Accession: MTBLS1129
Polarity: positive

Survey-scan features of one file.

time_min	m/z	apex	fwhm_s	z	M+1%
3.24	431.707	3.5e3	2	-	-
3.24	115.962	3.2e3	2	-	-
3.24	274.965	2.8e3	10	-	-
3.24	279.092	7.8e3	7	-	-
3.24	255.010	3.7e3	14	-	-
3.24	302.927	2.9e3	18	-	-
3.25	645.340	3.1e3	3	2	98
3.25	174.126	1.7e4	2	1	11
3.25	580.312	5.5e3	2	2	62
3.25	645.595	4.1e3	2	-	-
3.25	645.350	2.8e3	3	-	-
3.26	601.218	1.1e4	2	1	31
3.27	203.063	1.2e4	4	1	14
3.27	932.043	3.5e3	1	-	-
3.27	229.142	3.4e3	3	-	-
3.27	236.070	3.1e3	11	-	-
3.27	932.261	3.0e3	3	-	-
3.28	255.942	1.7e4	26	-	-
3.28	218.148	7.7e3	4	-	-
3.28	249.918	2.7e3	12	-	-
3.28	256.168	4.6e3	2	-	-
3.28	149.043	3.9e3	2	-	-
3.29	218.151	7.3e3	6	-	-
3.30	231.904	6.3e3	3	-	-
3.30	389.214	3.7e3	2	-	-
3.30	299.108	1.3e4	2	-	-
3.30	384.258	7.8e3	2	-	-
3.31	282.907	3.9e3	3	-	-
3.31	315.075	3.7e3	2	-	-
3.31	278.027	3.2e3	3	-	-
3.31	819.453	8.0e3	3	-	-
3.31	557.309	5.3e3	3	3	85
3.31	289.153	3.6e3	2	-	-
3.32	744.864	1.5e4	3	-	-
3.32	909.942	1.2e4	4	-	-
3.32	682.715	9.8e3	3	-	-
3.32	910.278	8.5e3	4	-	-
3.32	819.556	5.7e3	2	-	-
3.32	602.852	4.6e3	2	2	81
3.32	910.390	4.5e3	2	-	-
3.32	910.057	1.1e4	4	-	-
3.32	272.933	9.8e3	25	-	-
3.32	909.832	9.7e3	4	3	85
3.32	745.050	8.1e3	3	-	-
3.32	797.772	6.6e3	2	-	-
3.32	145.013	2.9e3	2	-	-
3.32	790.581	2.8e3	2	-	-
3.33	988.231	1.2e4	2	-	-
3.33	987.219	1.1e4	3	-	-
3.33	797.975	8.0e3	2	-	-
3.33	798.176	6.1e3	2	-	-
3.33	236.999	5.6e3	2	-	-
3.33	790.384	4.5e3	3	-	-
3.33	790.186	3.6e3	1	-	-
3.33	797.571	3.5e3	2	-	-
3.33	996.964	3.5e3	2	2	96
3.33	665.145	3.0e3	2	-	-
3.33	790.593	3.0e3	3	-	-
3.33	664.985	2.8e3	1	-	-
3.33	743.394	2.8e3	2	3	127
3.33	247.083	1.8e4	2	-	-
3.33	264.075	3.7e3	2	-	-
3.33	798.371	3.4e3	2	-	-
3.33	361.138	2.9e3	1	-	-
3.34	241.979	2.7e3	2	-	-
3.34	146.058	9.8e3	3	-	-
3.35	769.158	6.2e3	3	-	-
3.35	705.143	4.9e3	5	-	-
3.35	705.222	5.3e3	3	-	-
3.35	370.505	3.6e3	2	-	-
3.36	846.368	3.1e3	3	-	-
3.36	846.070	6.9e3	2	-	-
3.36	846.172	5.5e3	3	-	-
3.36	255.010	3.5e3	13	-	-
3.37	942.396	7.8e3	3	2	79
3.37	940.314	3.9e3	2	-	-
3.37	481.188	2.7e3	2	-	-
3.37	428.284	1.3e4	2	1	21
3.37	769.337	6.4e3	3	-	-
3.37	236.995	5.4e3	3	-	-
3.37	433.237	5.0e3	2	-	-
3.37	641.247	4.5e3	2	3	99
3.37	257.135	4.1e3	3	-	-
3.37	115.959	3.6e3	8	-	-
3.37	278.024	3.0e3	2	-	-
3.38	341.132	3.8e3	2	-	-
3.38	940.412	3.0e3	4	-	-
3.38	940.187	6.1e3	3	-	-
3.39	939.951	6.7e3	4	-	-
3.39	998.885	4.3e3	4	-	-
3.39	755.148	4.3e3	3	-	-
3.39	922.846	3.8e3	4	-	-
3.39	906.961	3.1e3	2	-	-
3.40	411.192	1.9e4	2	-	-
3.40	509.138	1.3e4	2	1	25
3.40	377.182	1.2e4	2	1	19
3.40	126.127	1.1e4	2	1	12
3.40	463.141	9.6e3	3	1	24
3.40	427.666	5.6e3	1	-	-
3.40	526.127	5.4e3	2	-	-
3.40	755.055	5.4e3	4	-	-
3.40	855.376	4.7e3	1	-	-
3.40	922.392	3.6e3	4	3	96
3.40	431.195	2.7e3	2	-	-
3.41	389.207	5.0e3	2	-	-
3.41	922.615	4.3e3	4	-	-
3.41	268.083	3.7e3	2	-	-
3.42	654.343	4.6e3	2	-	-
3.42	654.543	2.9e3	2	-	-
3.42	830.358	6.1e3	3	-	-
3.42	202.013	6.0e3	83	-	-
3.42	654.142	4.2e3	2	-	-
3.42	220.026	3.3e3	4	-	-
3.42	195.961	3.0e3	8	-	-
3.43	203.063	1.7e4	3	-	-
3.43	545.293	3.5e3	3	3	59
3.43	195.966	2.9e3	8	-	-
3.43	805.190	7.8e3	2	-	-
3.43	805.588	7.3e3	2	-	-
3.43	804.984	4.1e3	2	-	-
3.43	115.959	3.4e3	6	-	-
3.44	218.148	6.8e3	7	1	15
3.44	805.787	5.2e3	2	-	-
3.44	874.437	2.7e3	2	-	-
3.44	873.948	2.7e3	2	-	-
3.44	472.310	1.4e4	2	1	21
3.44	707.952	7.1e3	2	3	110
3.44	477.264	4.5e3	2	-	-
3.44	363.165	3.7e3	2	-	-
3.44	695.303	3.3e3	2	3	84
3.45	433.152	8.5e3	2	1	19
3.45	199.187	5.1e3	61	-	-
3.46	257.975	4.5e3	7	-	-
3.46	278.027	3.4e3	4	-	-
3.47	236.999	5.6e3	8	-	-
3.47	344.871	2.7e3	5	-	-
3.48	304.246	1.1e4	2	1	19
3.48	154.004	3.4e3	145	-	-
3.48	229.140	7.7e3	4	-	-
3.48	262.073	6.4e3	3	-	-
3.48	578.287	4.1e3	3	1	29
3.48	763.387	3.7e3	3	3	133
3.48	571.288	3.0e3	3	2	87
3.48	144.981	2.7e3	9	-	-
3.48	274.965	2.7e3	4	-	-
3.49	748.734	9.7e3	3	3	116
3.49	571.540	3.6e3	3	2	37
3.49	578.545	4.9e3	3	2	36
3.50	516.337	1.2e4	2	1	24
3.50	521.290	3.7e3	2	-	-
3.50	278.024	3.5e3	3	-	-
3.50	218.974	4.5e3	11	-	-
3.50	255.013	3.2e3	2	-	-
3.51	98.984	5.0e3	3	-	-
3.51	282.903	3.8e3	12	-	-
3.51	205.057	3.2e3	2	-	-
3.52	88.950	1.9e4	2	-	-
3.52	318.878	1.3e4	2	-	-
3.52	188.918	1.2e4	2	-	-
3.52	194.153	1.0e4	89	-	-
3.52	231.907	1.0e4	55	-	-
3.52	100.111	6.5e3	1	-	-
3.52	77.037	5.3e3	2	-	-
3.52	184.002	1.5e4	237	-	-
3.52	167.549	6.0e3	241	-	-
3.52	176.554	4.8e3	89	-	-
3.52	173.928	3.7e3	210	-	-
3.52	278.027	3.5e3	3	-	-
3.53	272.933	9.5e3	50	-	-
3.53	228.230	3.3e3	2	-	-
3.53	144.983	2.7e3	4	-	-
3.53	236.999	5.1e3	2	-	-
3.54	255.945	1.8e4	3	-	-
3.54	255.101	8.6e3	2	-	-
3.54	89.070	5.0e3	2	-	-
3.54	273.109	4.3e3	2	-	-
3.54	177.157	4.0e3	3	-	-
3.55	551.785	1.6e4	2	2	61
3.55	712.051	5.1e3	2	3	115
3.55	340.833	3.7e3	2	-	-
3.55	560.366	9.0e3	2	-	-
3.55	256.954	3.7e3	30	-	-
3.55	174.185	3.3e3	2	-	-
3.55	344.871	3.2e3	9	-	-
3.56	920.486	1.3e4	3	1	61
3.56	613.997	1.2e4	3	3	104
3.56	626.646	1.0e4	3	3	97
3.56	470.487	6.4e3	3	-	-
3.56	627.310	5.3e3	2	-	-
3.56	617.305	5.1e3	2	-	-
3.56	621.323	4.4e3	3	3	122
3.56	470.745	3.5e3	2	-	-
3.57	272.936	9.2e3	4	-	-
3.57	470.237	6.0e3	3	-	-
3.57	635.978	3.9e3	3	3	102
3.57	921.986	2.8e3	3	-	-
3.59	273.951	4.9e3	6	-	-
3.59	255.010	3.7e3	6	-	-
3.59	476.333	3.4e3	2	1	30
3.61	236.168	5.9e3	5	-	-
